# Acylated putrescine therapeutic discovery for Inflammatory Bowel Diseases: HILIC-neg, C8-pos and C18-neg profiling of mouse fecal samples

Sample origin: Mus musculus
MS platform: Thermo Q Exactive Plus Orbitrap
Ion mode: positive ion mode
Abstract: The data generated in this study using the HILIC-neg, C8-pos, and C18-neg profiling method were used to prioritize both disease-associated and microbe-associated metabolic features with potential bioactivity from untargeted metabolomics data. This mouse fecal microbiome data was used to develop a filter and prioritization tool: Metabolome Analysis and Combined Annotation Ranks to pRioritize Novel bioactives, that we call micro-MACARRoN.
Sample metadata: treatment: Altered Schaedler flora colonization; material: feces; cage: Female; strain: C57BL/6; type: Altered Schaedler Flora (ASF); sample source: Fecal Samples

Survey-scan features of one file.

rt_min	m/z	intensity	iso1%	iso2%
0.53	236.071	7.8e6	11	4
0.56	268.177	4.3e6	13	-
0.57	265.112	1.7e6	12	5
0.59	222.020	2.3e6	5	6
0.59	330.116	1.3e6	13	-
0.60	363.069	2.4e6	13	-
0.61	347.095	2.8e6	14	2
0.61	227.139	3.4e6	4	-
0.61	244.079	1.7e6	8	-
0.61	235.119	1.2e6	13	-
0.62	434.189	5.4e6	19	9
0.62	254.161	4.1e6	12	-
0.62	308.197	2.2e6	18	-
0.62	311.121	2.2e6	12	-
0.62	456.171	1.3e6	19	8
0.63	229.155	1.4e7	12	1
0.63	271.122	1.9e6	-	-
0.65	241.155	3.9e6	-	-
0.66	270.095	2.7e6	12	-
0.69	493.282	3.0e7	30	5
0.69	246.207	1.6e6	14	-
0.69	278.233	1.6e6	14	-
0.69	310.176	1.2e6	13	-
0.69	438.239	1.3e7	28	4
0.69	613.283	4.9e6	35	8
0.69	230.043	2.8e6	11	-
0.69	468.250	1.8e6	26	-
0.69	227.103	1.7e6	-	-
0.69	270.193	1.7e6	13	-
0.69	589.303	1.6e6	37	-
0.69	246.170	1.5e6	16	-
0.69	220.118	1.3e6	-	-
0.69	274.238	1.2e6	18	-
0.70	441.203	2.0e7	26	4
0.70	533.326	9.9e6	32	4
0.70	480.279	3.9e6	29	-
0.70	411.192	3.6e6	31	6
0.70	516.300	2.9e6	29	-
0.70	639.324	2.5e6	32	-
0.70	498.289	2.2e6	40	-
0.70	533.298	1.3e6	28	-
0.70	499.255	1.2e6	28	-
0.70	549.292	1.2e6	33	-
0.70	541.266	1.6e6	30	12
0.71	463.184	7.7e6	26	-
0.71	433.174	1.8e6	22	-
0.76	347.095	1.7e6	12	-
2.26	493.281	2.4e6	32	5
2.56	438.239	5.8e6	27	4
2.56	460.221	4.9e6	28	5
2.68	449.154	1.2e6	-	-
2.86	236.071	1.1e7	-	-
3.03	433.174	9.2e6	25	4
3.03	411.192	4.9e6	26	4
3.04	463.184	3.1e7	27	4
3.04	441.202	2.0e7	27	4
3.04	903.379	2.0e6	57	19
3.04	499.255	1.6e6	26	5
3.13	541.266	2.3e6	31	6
3.33	563.322	1.4e6	27	3
3.41	541.266	1.8e6	31	-
3.44	613.283	1.4e7	31	9
3.44	398.275	4.3e6	18	2
3.44	381.248	1.3e6	-	-
3.45	531.310	1.5e6	32	-
3.47	489.307	5.0e6	30	5
3.47	511.289	2.6e6	29	6
3.47	511.256	1.8e6	29	-
3.47	252.157	1.5e6	14	-
3.48	607.274	1.4e6	29	7
3.48	585.292	2.9e6	35	8
3.48	462.268	1.8e6	26	-
3.48	412.236	1.6e6	18	-
3.49	533.326	4.6e7	29	4
3.49	480.278	1.8e7	29	3
3.49	516.299	1.2e7	29	4
3.49	498.289	1.0e7	29	3
3.49	538.281	4.1e6	43	9
3.49	1031.591	2.1e6	58	27
3.49	555.281	1.3e6	29	-
3.50	226.180	1.4e7	14	1
3.50	244.191	3.9e6	15	-
3.51	266.173	4.9e6	14	-
3.51	560.263	1.2e6	-	-
3.52	228.196	1.6e7	-	-
3.52	400.269	1.5e6	24	-
3.58	532.295	1.5e6	26	5
3.58	402.285	2.4e6	25	3
3.58	549.321	2.1e6	30	5
3.59	545.333	2.4e6	32	-
3.61	456.317	1.0e7	24	4
3.62	226.180	2.0e7	14	1
3.62	266.173	7.8e6	14	-
3.62	244.191	5.4e6	15	-
3.62	500.343	1.3e6	24	4
3.65	228.196	2.5e7	14	1
3.65	282.204	1.6e7	15	1
3.65	250.178	3.4e6	13	-
3.66	276.196	5.5e6	20	2
3.66	316.188	2.5e6	19	-
3.68	326.233	2.8e6	19	-
3.68	466.317	2.3e6	28	5
3.69	327.008	7.2e6	11	99
3.69	331.002	2.2e6	11	13
3.69	298.199	1.3e6	17	-
3.70	386.254	1.2e6	22	-
3.72	591.318	3.9e6	36	8
3.72	382.259	1.6e6	23	-
3.73	514.359	1.3e7	26	5
3.73	490.292	4.6e6	28	5
3.73	589.302	1.9e6	37	-
3.73	512.274	1.4e6	29	-
3.73	280.188	1.6e6	18	-
3.73	258.206	5.2e6	15	-
3.73	361.285	2.9e6	24	3
3.74	379.296	5.4e6	23	3
3.74	585.329	1.2e6	34	-
3.74	428.301	1.7e6	25	-
3.76	394.226	3.8e6	18	4
3.76	542.284	1.6e6	26	6
3.76	597.329	1.2e6	36	-
3.76	488.276	1.0e7	29	-
3.76	538.281	4.3e6	30	4
3.76	560.263	2.3e6	31	-
3.76	510.258	2.1e6	-	-
3.77	533.326	5.3e7	29	4
3.77	516.299	1.0e7	28	3
3.77	498.289	8.8e6	29	3
3.77	480.278	5.7e6	29	3
3.77	462.267	3.8e6	28	3
3.77	383.327	1.6e6	23	-
3.77	1097.537	1.3e6	60	25
3.77	554.246	1.2e6	34	-
3.78	414.321	1.2e6	24	-
3.78	254.211	1.2e6	16	-
3.80	228.196	1.7e7	14	1
3.81	258.206	5.4e6	15	-
3.81	401.278	1.3e6	26	-
3.82	274.274	9.8e6	18	2
3.82	280.188	2.0e6	16	-
3.82	342.264	1.5e6	21	-
3.82	256.227	1.4e6	-	-
3.83	572.401	1.2e7	29	7
3.83	430.317	2.6e6	27	4
3.84	230.248	3.7e6	-	-
3.84	567.318	2.3e6	35	8
3.85	300.290	1.8e6	22	4
3.85	381.311	1.4e6	21	-
3.85	221.117	3.3e6	14	-
3.85	277.180	2.4e6	18	-
3.85	373.274	1.6e6	24	-
3.86	426.322	6.2e6	28	3
3.86	431.277	4.2e6	26	4
3.86	391.284	3.2e6	28	4
3.87	494.348	2.9e6	31	6
3.87	386.290	1.2e6	28	-
3.87	288.290	4.0e7	19	1
3.87	228.196	1.7e7	-	-
3.87	296.220	9.2e6	17	1
3.87	242.211	3.1e6	15	-
3.88	239.162	1.6e6	14	-
3.89	410.290	3.0e6	25	-
3.90	297.242	1.4e6	23	-
3.91	244.264	2.7e6	17	-
3.92	630.443	8.2e6	33	8
3.92	368.280	5.2e6	23	3
3.92	294.206	2.3e6	19	-
3.92	517.331	1.3e6	31	-
3.92	344.280	1.3e6	22	-
3.93	456.332	5.7e6	27	5
3.93	304.285	7.3e6	19	2
3.93	430.888	2.6e6	10	81
3.93	428.892	1.4e6	11	-
3.93	452.870	1.3e6	12	77
3.94	343.296	3.2e6	22	-
3.94	304.299	2.9e6	22	-
3.94	365.278	1.4e6	20	5
3.97	442.353	4.5e6	27	5
3.98	249.182	2.4e6	16	-
3.98	235.169	1.3e6	19	-
4.01	688.484	5.4e6	36	9
4.02	299.162	3.5e6	19	2
4.02	277.180	2.3e6	18	-
4.02	221.117	1.2e6	14	-
4.03	302.305	2.3e7	20	2
4.05	370.295	3.1e6	24	3
4.06	279.159	1.4e7	17	1
4.06	301.141	3.7e6	18	2
4.06	284.222	2.1e6	18	-
4.07	258.279	5.9e6	17	2
4.08	453.369	1.5e6	34	5
4.08	249.185	1.6e6	19	-
4.09	259.190	1.4e6	16	5
4.10	316.321	1.5e7	21	2
4.10	746.527	2.8e6	41	14
4.11	310.201	1.4e6	19	-
4.13	328.321	4.8e6	22	-
4.13	396.311	3.5e6	24	2
4.16	267.172	2.3e6	14	-
4.16	272.295	1.6e6	19	-
4.18	372.311	1.9e6	25	3
4.18	332.331	2.2e6	28	4
4.19	285.206	1.5e6	19	-
4.20	399.251	4.4e6	19	3
4.20	332.316	3.2e6	20	3
4.22	277.216	2.5e6	19	-
4.22	411.301	1.8e6	44	-
4.22	308.256	1.6e6	18	-
4.22	286.274	1.2e6	21	-
4.22	295.227	4.3e6	18	2
4.23	318.300	3.7e6	22	2
4.23	340.282	1.5e6	19	-
4.24	297.204	6.5e6	16	2
4.24	354.336	2.3e6	24	-
4.24	257.211	1.8e6	18	-
4.25	310.238	1.4e6	22	-
4.26	371.326	1.2e6	27	-
4.27	330.210	2.8e6	19	5
4.30	304.248	1.7e6	19	-
4.31	437.374	1.3e6	29	-
4.32	355.284	1.9e6	21	-
4.32	395.277	4.8e6	22	3
4.32	279.232	3.6e6	21	2
4.33	398.326	1.2e6	28	-
4.33	440.322	1.7e6	47	-
4.34	330.336	6.6e7	22	2
4.38	394.329	1.7e6	23	-
4.39	302.305	1.2e6	-	-
4.40	286.310	8.7e6	19	2
4.41	322.272	2.2e7	19	2
4.41	300.290	1.8e7	20	2
4.44	424.342	3.6e6	27	4
4.48	356.352	1.3e7	24	3
4.48	281.247	2.2e6	19	3
4.48	766.531	1.9e6	47	13
4.49	372.347	4.3e6	22	-
4.50	678.479	5.5e6	39	10
4.50	722.505	3.3e6	41	12
4.51	284.295	1.5e6	21	-
4.51	634.453	8.9e6	38	9
4.52	502.374	2.2e7	30	6
4.52	546.400	1.9e7	32	7
4.52	590.427	1.4e7	34	8
4.52	326.269	2.3e6	22	-
4.52	228.232	1.5e6	-	-
4.52	397.295	2.6e6	28	-
4.53	370.295	1.1e7	24	-
4.54	458.348	2.1e7	28	5
4.54	414.322	1.7e7	25	4
4.54	344.225	2.1e6	-	-
4.55	313.274	1.5e6	20	-
4.55	394.329	1.7e6	26	4
4.57	312.326	1.8e6	-	-
4.57	400.342	1.6e6	26	-
4.59	236.072	1.1e7	11	-
4.60	344.316	4.2e6	23	3
4.63	251.047	1.5e6	10	-
4.65	398.363	1.2e6	27	-
4.67	375.251	9.2e6	23	3
4.67	341.209	2.1e6	-	-
4.67	467.314	1.6e6	34	5
4.68	353.269	6.1e6	22	3
4.68	314.269	1.3e6	21	-
4.68	325.235	6.9e7	19	2
4.68	627.481	1.2e7	37	9
4.69	303.253	4.3e7	19	2
4.69	285.242	3.4e7	19	2
4.69	320.280	6.1e6	20	2
4.69	334.295	1.9e6	22	-
4.69	346.276	1.5e6	24	-
4.69	360.291	1.3e6	23	-
4.69	635.468	1.2e6	36	9
4.70	538.318	3.0e6	34	-
4.71	520.340	1.8e7	28	5
4.71	468.390	3.9e6	26	6
4.71	424.363	3.4e6	23	-
4.71	283.263	2.0e6	21	-
4.72	380.337	1.7e6	20	-
4.76	337.201	2.1e6	18	5
4.76	502.317	6.6e7	32	6
4.76	485.290	3.7e7	32	6
4.76	516.332	8.7e6	34	6
4.76	507.272	6.0e6	35	6
4.76	528.313	2.3e6	35	6
4.77	543.343	7.9e6	31	6
4.77	512.416	2.9e6	29	6
4.77	556.442	2.1e6	33	7
4.77	600.468	1.7e6	29	8
4.78	351.251	1.5e6	22	-
4.80	237.075	1.2e6	-	-
4.80	358.368	1.3e7	23	3
4.84	236.072	1.1e7	-	-
4.87	352.321	3.7e6	24	3
4.87	374.303	1.8e6	-	-
4.88	496.340	4.7e7	26	4
4.88	324.290	5.6e6	23	2
4.88	518.322	4.5e6	27	4
4.88	346.272	2.7e6	24	-
4.89	454.293	1.3e6	25	4
4.93	376.319	1.3e6	-	-
4.93	420.332	4.9e6	-	-
4.95	339.251	4.6e6	20	3
4.96	299.258	2.4e6	21	-
4.96	421.336	1.2e6	15	-
4.96	317.269	3.7e6	23	3
4.97	377.266	1.2e8	23	3
4.97	355.284	8.2e7	23	3
4.97	263.237	2.9e7	20	2
4.97	372.311	2.8e7	23	3
4.97	337.274	2.8e7	22	3
4.97	245.226	8.6e6	19	2
4.97	386.326	6.4e6	25	3
4.97	739.529	3.5e6	42	13
4.97	398.307	3.4e6	22	3
4.97	734.574	2.2e6	38	10
4.97	412.323	1.9e6	23	-
4.97	430.389	1.3e6	27	-
4.98	393.240	3.6e6	23	-
4.99	336.326	2.5e6	25	-
4.99	482.405	1.7e6	-	-
4.99	400.379	4.4e6	24	5
4.99	438.379	2.1e6	26	4
5.00	401.266	1.4e6	34	83
5.01	394.353	1.5e6	26	-
5.04	300.290	1.3e6	20	-
5.04	522.356	1.4e7	30	5
5.06	296.258	2.7e6	20	2
5.08	469.346	1.3e6	-	-
5.08	256.264	4.2e7	17	1
5.08	236.072	8.7e6	-	-
5.09	278.245	5.9e6	18	1
5.09	491.328	1.5e6	31	6
5.14	566.349	3.8e6	-	-
5.15	471.345	1.9e6	32	6
5.16	510.356	5.2e7	27	5
5.16	532.338	4.1e6	28	5
5.17	567.352	1.2e6	19	-
5.19	480.345	3.2e6	29	-
5.19	388.323	3.9e6	21	-
5.19	700.589	1.2e6	51	-
5.20	362.326	8.2e6	23	-
5.21	415.237	2.6e6	24	-
5.21	375.311	2.0e6	-	-
5.21	687.577	1.6e7	26	-
5.21	438.298	3.6e6	21	-
5.22	746.518	2.2e6	38	-
5.22	759.529	1.5e6	-	-
5.23	369.240	7.0e6	-	-
5.23	326.306	1.5e6	-	-
5.23	712.515	1.4e6	-	-
5.24	331.284	2.2e9	21	2
5.24	313.274	1.3e9	21	-
5.24	348.311	5.5e8	21	3
5.24	353.266	3.5e8	20	2
5.24	683.544	1.3e8	41	10
5.24	239.237	8.1e7	18	-
5.24	686.574	3.7e7	-	-
5.24	258.251	7.2e6	-	-
5.24	332.267	3.2e6	-	-
5.24	693.536	2.9e6	-	-
5.24	526.314	1.7e6	-	-
5.24	762.504	1.3e6	-	-
5.24	691.529	2.8e7	-	-
5.24	515.397	1.1e7	64	-
5.24	685.578	9.0e6	-	-
5.24	690.533	6.5e6	-	-
5.24	314.258	1.8e6	-	-
5.25	221.226	1.1e7	20	-
5.25	654.333	2.6e6	48	-
5.25	1037.773	1.7e6	-	-
5.25	257.247	3.5e7	-	-
5.25	334.292	5.7e6	-	-
5.25	315.280	2.9e7	12	-
5.25	271.263	1.0e7	22	-
5.25	714.515	2.1e6	-	-
5.25	241.244	1.5e6	-	-
5.26	692.533	1.1e7	-	-
5.26	680.535	6.5e6	79	-
5.26	710.013	1.2e6	-	-
5.26	651.536	1.8e6	-	-
5.26	313.303	1.4e6	-	-
5.27	370.244	1.9e6	-	-
5.27	713.511	4.4e6	-	-
5.28	745.514	5.4e6	-	-
5.29	282.279	1.9e6	-	-
5.30	374.307	7.8e6	-	-
5.30	373.311	2.3e6	-	-
5.30	727.600	2.0e6	54	19
5.30	429.253	1.5e6	-	-
5.31	363.330	1.6e6	-	-
5.31	421.254	1.3e6	23	-
5.31	700.590	1.2e6	-	-
5.33	712.590	4.8e6	39	12
5.33	628.499	1.4e6	-	-
5.33	584.473	1.3e6	37	-
5.34	339.289	1.8e7	23	3
5.34	374.326	6.6e6	28	-
5.34	357.300	5.0e7	23	3
5.34	265.253	7.5e6	21	-
5.34	709.560	6.7e6	50	10
